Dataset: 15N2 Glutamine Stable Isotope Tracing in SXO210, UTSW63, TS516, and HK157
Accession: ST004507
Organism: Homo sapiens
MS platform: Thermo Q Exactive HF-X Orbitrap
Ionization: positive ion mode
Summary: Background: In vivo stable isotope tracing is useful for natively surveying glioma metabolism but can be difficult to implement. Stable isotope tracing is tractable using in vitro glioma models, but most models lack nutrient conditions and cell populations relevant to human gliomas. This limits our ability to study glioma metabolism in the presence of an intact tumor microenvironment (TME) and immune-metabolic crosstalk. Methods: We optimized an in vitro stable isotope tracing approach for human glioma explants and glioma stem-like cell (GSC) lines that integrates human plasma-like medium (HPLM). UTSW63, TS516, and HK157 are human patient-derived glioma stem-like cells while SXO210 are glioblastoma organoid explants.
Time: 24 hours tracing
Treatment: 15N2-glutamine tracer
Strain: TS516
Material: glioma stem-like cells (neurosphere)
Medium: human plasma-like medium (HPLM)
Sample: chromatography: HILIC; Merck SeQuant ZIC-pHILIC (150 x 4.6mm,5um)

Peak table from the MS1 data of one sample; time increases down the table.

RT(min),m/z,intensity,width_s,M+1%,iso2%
7.36,133.982,1.3e5,14,-,-
7.36,155.080,5.1e4,8,-,-
7.36,126.970,4.1e4,12,-,-
7.36,154.085,2.7e4,8,-,-
7.38,276.143,1.4e5,5,-,-
7.40,98.918,1.6e5,16,-,-
7.40,114.893,6.5e4,11,-,-
7.40,320.872,6.2e4,11,-,-
7.44,150.112,1.8e5,35,-,-
7.46,104.107,3.6e5,10,-,-
7.47,371.100,2.7e5,18,-,-
7.47,192.128,2.1e5,11,-,-
7.49,438.178,3.4e5,5,-,-
7.49,300.861,2.7e5,10,-,-
7.49,132.286,2.0e5,11,-,-
7.49,72.476,1.5e5,13,-,-
7.51,132.475,3.9e5,13,-,-
7.51,247.057,3.4e5,8,-,-
7.51,152.022,2.6e5,9,-,-
7.51,343.163,2.6e5,6,-,-
7.51,433.142,2.4e5,7,-,-
7.51,361.038,2.1e5,7,-,-
7.51,115.050,2.1e5,7,-,-
7.51,210.053,1.9e5,13,-,-
7.51,87.055,1.8e5,10,-,-
7.51,77.581,1.7e5,11,-,-
7.51,77.626,1.6e5,10,-,-
7.51,192.122,1.6e5,13,-,-
7.53,300.858,2.5e5,13,-,-
7.57,90.039,3.3e5,8,-,-
7.59,131.060,3.5e5,8,-,-
7.61,121.068,3.6e5,6,-,-
7.61,180.002,2.6e5,8,-,-
7.61,194.032,2.5e5,7,-,-
7.61,120.068,1.6e5,6,-,-
7.61,79.989,1.1e5,7,-,-
7.63,234.076,2.7e5,8,-,-
7.63,215.124,2.3e5,8,-,-
7.63,307.025,1.8e5,6,-,-
7.63,74.097,1.4e5,6,-,-
7.63,134.018,9.4e4,6,-,-
7.65,216.014,2.3e5,7,-,-
7.65,248.058,9.6e4,6,-,-
7.68,332.093,1.0e5,7,-,-
7.70,313.982,3.9e5,5,-,-
7.70,114.892,3.7e5,9,-,-
7.70,203.052,3.7e5,5,-,-
7.70,82.945,3.3e5,7,-,-
7.70,98.918,3.1e5,6,-,-
7.70,157.073,2.1e5,7,-,-
7.70,93.044,2.0e5,9,-,-
7.70,219.025,1.6e5,7,-,-
7.70,146.092,1.5e5,9,-,-
7.70,285.902,1.5e5,6,-,-
7.70,114.893,1.5e5,7,-,-
7.70,118.108,1.2e5,8,-,-
7.70,88.050,1.0e5,6,-,-
7.70,349.116,1.0e5,5,-,-
7.70,214.835,9.5e4,6,-,-
7.70,286.770,8.9e4,3,-,-
7.70,331.043,6.5e4,11,-,-
7.70,162.112,3.2e4,5,-,-
7.72,292.101,3.4e5,5,-,-
7.72,275.088,3.3e5,7,-,-
7.72,291.130,3.2e5,5,-,-
7.72,210.079,2.0e5,9,-,-
7.72,205.081,1.8e5,5,-,-
7.72,180.086,1.6e5,6,-,-
7.72,227.943,1.5e5,5,-,-
7.72,359.834,9.9e4,5,-,-
7.74,711.067,3.9e5,5,-,-
7.74,713.064,3.7e5,7,-,-
7.74,231.061,3.5e5,9,-,-
7.74,715.061,3.2e5,7,-,-
7.74,334.082,2.3e5,5,-,-
7.74,85.027,2.1e5,16,-,-
7.74,717.057,2.0e5,7,-,-
7.74,709.070,1.7e5,10,-,-
7.74,156.113,1.3e5,8,-,-
7.74,162.076,1.2e5,5,-,-
7.74,97.028,1.2e5,5,-,-
7.74,187.955,7.7e4,5,-,-
7.74,84.081,5.0e4,8,-,-
7.76,143.048,2.7e5,6,-,-
7.76,243.917,2.5e5,7,-,-
7.76,167.048,2.2e5,6,-,-
7.76,390.913,1.8e5,6,-,-
7.76,112.050,1.7e5,11,-,-
7.76,203.931,1.4e5,6,-,-
7.76,108.011,1.4e5,5,-,-
7.76,129.065,9.8e4,9,-,-
7.76,171.981,9.4e4,7,-,-
7.76,127.021,9.0e4,5,-,-
7.76,77.626,8.8e4,11,-,-
7.76,367.148,8.8e4,6,-,-
7.76,126.970,8.3e4,9,-,-
7.76,172.152,6.7e4,10,-,-
7.76,207.017,5.3e4,10,-,-
7.78,495.924,3.7e5,5,-,-
7.78,364.903,3.0e5,3,-,-
